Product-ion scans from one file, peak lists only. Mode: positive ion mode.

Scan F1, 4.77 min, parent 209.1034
strong (>30%): 209.1034

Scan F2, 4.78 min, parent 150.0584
strong (>30%): 150.0584

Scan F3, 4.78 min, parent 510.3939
strong (>30%): 510.3940

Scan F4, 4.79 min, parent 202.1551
strong (>30%): 202.1551

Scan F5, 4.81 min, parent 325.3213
strong (>30%): 325.3214

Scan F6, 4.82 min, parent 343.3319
strong (>30%): 343.3320

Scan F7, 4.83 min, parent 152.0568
strong (>30%): 150.0584 152.0568

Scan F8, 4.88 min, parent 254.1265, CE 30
strong (>30%): 254.1261
medium (5-30%): 53.9054 59.9760 61.0548 62.9727 63.8978 67.9972 69.0282 71.9093 79.9231 95.9230 109.8479 111.0849 115.9571 120.9485 126.1374 135.1172 142.8165 146.9099 150.0914 154.0742 159.8500 170.7913 188.7923 203.7880 203.8006 214.1560 214.9667

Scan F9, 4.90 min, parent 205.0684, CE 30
strong (>30%): 205.0682
medium (5-30%): 149.0234
weak (<5%): 55.0572 58.0657 60.9905 65.0308 70.8981 73.9520 97.9675 102.0436 104.0033 111.9288 125.9095 150.0104

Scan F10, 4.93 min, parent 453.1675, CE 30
strong (>30%): 453.1670
medium (5-30%): 91.0661 159.1199 189.2031 205.1396 209.2018 209.2049 209.2080 212.7673 215.1666 276.7005 284.0700 289.0940 326.0448 331.1538 371.9201 388.7333 396.1102 422.6748 435.9330
weak (<5%): 59.0471 90.0163 112.8926 178.0405 326.2468 348.7379 355.7696 381.7265

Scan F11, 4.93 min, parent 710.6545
strong (>30%): 710.6546

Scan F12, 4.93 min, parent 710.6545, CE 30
strong (>30%): 122.9247 206.8858 290.8470
medium (5-30%): 374.8081 458.7694
weak (<5%): 209.2029

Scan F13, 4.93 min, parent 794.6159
strong (>30%): 794.6161

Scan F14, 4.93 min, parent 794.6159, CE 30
strong (>30%): 122.9247 206.8859 290.8471 458.7695
medium (5-30%): 374.8081 542.7302
weak (<5%): 85.9474

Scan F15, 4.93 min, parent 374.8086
strong (>30%): 374.8086

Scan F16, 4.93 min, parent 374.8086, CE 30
strong (>30%): 122.9247 206.8858
medium (5-30%): 290.8471

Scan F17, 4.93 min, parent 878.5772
strong (>30%): 878.5773

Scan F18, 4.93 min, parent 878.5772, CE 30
strong (>30%): 122.9246 206.8858 290.8470 458.7699
medium (5-30%): 374.8063 374.8087 542.7305
weak (<5%): 180.8483 197.8998 203.2148 209.2004 209.2095 292.8349 314.6685 538.3474 553.3630 609.6006 631.8576 691.7957 753.5850 772.6909 772.7823

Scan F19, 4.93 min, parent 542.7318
strong (>30%): 542.7319

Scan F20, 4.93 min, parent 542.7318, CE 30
strong (>30%): 122.9246 206.8858 290.8469

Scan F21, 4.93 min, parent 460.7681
strong (>30%): 458.7701 460.7682

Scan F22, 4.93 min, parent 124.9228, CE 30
strong (>30%): 55.0467 56.9995 57.0014 58.9309 62.9323 65.0856 66.9868 67.0162 67.0743 68.9691 69.0453 74.9590 79.9904 81.0125 84.9947 85.0425 87.0559 89.9191 92.9277 96.9284 103.0383 106.9959 110.0360 110.0841 114.1313 118.0468 118.8454 124.9234

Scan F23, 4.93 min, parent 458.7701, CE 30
strong (>30%): 122.9246 206.8858
medium (5-30%): 290.8469

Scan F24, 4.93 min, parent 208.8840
strong (>30%): 206.8860
medium (5-30%): 208.8840

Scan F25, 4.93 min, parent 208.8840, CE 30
strong (>30%): 122.9247 124.9228

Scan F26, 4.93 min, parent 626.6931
strong (>30%): 626.6932

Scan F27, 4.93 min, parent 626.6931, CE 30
strong (>30%): 122.9246 206.8858 290.8470
medium (5-30%): 374.8080 458.7695
weak (<5%): 209.1996 209.2028 209.2064

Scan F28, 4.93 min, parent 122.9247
strong (>30%): 122.9247

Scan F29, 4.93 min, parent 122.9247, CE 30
strong (>30%): 81.0704 94.9301 122.9246
medium (5-30%): 50.0363 57.9288 57.9849 58.0583 62.9162 64.0096 67.0426 67.0547 67.9452 68.9700 70.0194 72.0513 79.0546 85.9407 90.9592 92.0168 95.0860 95.8862 100.9673 101.0800 103.9450 109.1199 114.0497 118.8991 119.1537

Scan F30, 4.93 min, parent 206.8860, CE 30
strong (>30%): 122.9246

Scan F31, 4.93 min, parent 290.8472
strong (>30%): 290.8473

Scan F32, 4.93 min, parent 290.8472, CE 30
strong (>30%): 122.9246
medium (5-30%): 206.8858

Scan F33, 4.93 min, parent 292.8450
strong (>30%): 292.8450

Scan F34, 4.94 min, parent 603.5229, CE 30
strong (>30%): 603.5222
medium (5-30%): 89.0601 99.8530 115.1289 133.0739 170.0539 172.9196 182.0685 209.1998 209.2049 213.0710 229.1776 254.8531 270.7648 278.7479 330.8184 332.7087 373.3303 383.4397 425.9013 441.1190 478.3652 516.7592 535.6719 537.1624 560.9930 569.4791 600.8530

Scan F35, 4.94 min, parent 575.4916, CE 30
strong (>30%): 575.4911
medium (5-30%): 95.0620 173.8766 209.1992 209.2016 209.2029 209.2055 209.2088 240.8997 257.8362 289.8749 299.8221 306.6892 344.1359 391.6515 411.1078 442.3266 444.0224 459.1337 462.5586 469.3377
weak (<5%): 68.9719 135.0980 274.7459 308.2172 338.8025 364.7337 471.0164

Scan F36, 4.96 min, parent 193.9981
strong (>30%): 193.9981

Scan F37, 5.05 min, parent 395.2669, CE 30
strong (>30%): 395.2665
medium (5-30%): 62.9736 68.9670 81.9121 89.9155 115.9277 120.0767 141.0721 141.8667 147.1549 169.1798 171.8967 197.2010 209.2044 221.2374 243.8824 282.2213 283.7627 286.8986 300.0475 311.0281 324.9159 329.9739 334.2022 336.0386 349.2690 364.1483 377.3521

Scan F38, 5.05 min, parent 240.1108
strong (>30%): 240.1108

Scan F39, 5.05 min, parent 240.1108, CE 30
strong (>30%): 240.1106
medium (5-30%): 60.0289 60.0842 68.9625 68.9670 80.8959 84.9527 89.0601 100.9360 130.8889 134.1090 139.9880 142.9058 158.1538 159.9809 169.9230 191.0791 191.1961 192.1724 193.0134 198.2225 206.1943 209.2000 209.2016 209.2037 209.2053 209.2078 229.8528

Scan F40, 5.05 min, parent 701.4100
strong (>30%): 701.4099

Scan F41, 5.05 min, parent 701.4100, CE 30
strong (>30%): 701.4091
medium (5-30%): 209.2018 209.2076
weak (<5%): 56.9998 77.9332 143.9783 161.9112 207.1000 209.1992 209.2053 239.2786 275.1154 299.3575 308.9691 312.6773 347.0004 371.2393 371.2541 384.8706 392.8439 412.0442 464.8940 477.4874 560.4888 563.1716 612.1277 641.3642 657.1026

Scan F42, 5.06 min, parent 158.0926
strong (>30%): 136.0216 144.9821 146.9803 149.0233 158.0927 158.0963

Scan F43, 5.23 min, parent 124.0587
strong (>30%): 123.0555
medium (5-30%): 124.0586

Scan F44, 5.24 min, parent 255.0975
strong (>30%): 255.0976

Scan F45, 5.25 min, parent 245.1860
strong (>30%): 245.1860

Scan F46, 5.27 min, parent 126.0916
strong (>30%): 126.1278
medium (5-30%): 126.0916

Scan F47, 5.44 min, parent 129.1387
strong (>30%): 126.1279 129.1387

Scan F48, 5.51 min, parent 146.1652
strong (>30%): 146.1652

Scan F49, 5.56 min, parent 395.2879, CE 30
strong (>30%): 309.2033 395.2877
medium (5-30%): 197.2010
weak (<5%): 63.0378 68.9376 68.9739 81.0517 86.8811 89.9842 98.0231 107.0145 109.0737 109.9816 136.9922 168.8268 186.1703 198.9429 209.2042 209.2411 220.2415 268.1858 288.7982 291.1912 301.0511 317.7687 339.0875 377.2787 377.3523

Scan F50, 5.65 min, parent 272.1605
strong (>30%): 272.1605

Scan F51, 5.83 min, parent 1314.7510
strong (>30%): 1314.7511
